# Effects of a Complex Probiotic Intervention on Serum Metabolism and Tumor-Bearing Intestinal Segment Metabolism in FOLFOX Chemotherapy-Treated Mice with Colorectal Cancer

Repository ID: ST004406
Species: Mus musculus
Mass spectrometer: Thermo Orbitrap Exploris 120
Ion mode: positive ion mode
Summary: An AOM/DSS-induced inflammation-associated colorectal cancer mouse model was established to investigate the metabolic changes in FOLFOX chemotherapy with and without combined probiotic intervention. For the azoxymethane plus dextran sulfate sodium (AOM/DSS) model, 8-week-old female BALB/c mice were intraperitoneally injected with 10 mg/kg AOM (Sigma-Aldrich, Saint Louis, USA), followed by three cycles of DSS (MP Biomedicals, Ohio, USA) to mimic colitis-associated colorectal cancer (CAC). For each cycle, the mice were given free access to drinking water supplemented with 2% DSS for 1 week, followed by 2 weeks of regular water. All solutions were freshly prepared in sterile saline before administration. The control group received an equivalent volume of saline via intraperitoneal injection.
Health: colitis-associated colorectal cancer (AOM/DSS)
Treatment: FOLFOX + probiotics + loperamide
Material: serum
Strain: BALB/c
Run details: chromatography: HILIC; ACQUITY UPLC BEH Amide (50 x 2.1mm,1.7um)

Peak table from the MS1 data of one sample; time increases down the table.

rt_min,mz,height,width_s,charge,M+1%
3.88,115.087,2.1e5,10,-,-
3.88,383.041,1.7e5,3,-,-
3.88,107.065,1.7e5,4,-,-
3.88,361.060,1.5e5,3,-,-
3.88,677.331,1.3e5,3,-,-
3.88,138.974,1.3e5,7,-,-
3.88,155.043,1.2e5,9,-,-
3.88,411.084,1.2e5,4,-,-
3.88,367.074,1.2e5,3,-,-
3.88,389.056,1.2e5,3,-,-
3.88,389.102,1.1e5,5,-,-
3.88,153.071,1.0e5,4,-,-
3.88,373.181,9.5e4,6,-,-
3.88,189.135,9.4e4,19,-,-
3.88,181.058,9.0e4,6,-,-
3.88,199.082,9.0e4,7,-,-
3.88,446.136,8.7e4,12,-,-
3.88,360.076,8.3e4,5,-,-
3.88,382.058,7.7e4,5,-,-
3.89,276.144,1.7e6,3,-,-
3.89,203.139,1.5e6,10,1,10
3.89,175.072,1.3e6,3,1,6
3.89,357.213,3.5e5,4,1,13
3.89,225.121,3.0e5,9,-,-
3.89,288.167,2.0e5,3,-,-
3.89,375.099,1.9e5,18,-,-
3.89,309.129,1.7e5,5,-,-
3.89,220.020,1.2e5,6,-,-
3.89,706.880,1.2e5,4,2,72
3.89,241.095,9.0e4,9,-,-
3.89,157.061,8.6e4,65,-,-
3.89,331.111,7.1e4,5,-,-
3.90,134.081,1.6e5,5,-,-
3.92,334.186,2.8e5,3,-,-
3.92,298.984,6.6e4,7,-,-
3.93,156.102,9.0e5,3,-,-
3.94,266.160,2.5e5,4,-,-
3.94,241.155,9.0e4,15,-,-
3.96,184.073,1.3e6,3,-,-
3.96,256.095,1.2e6,5,1,11
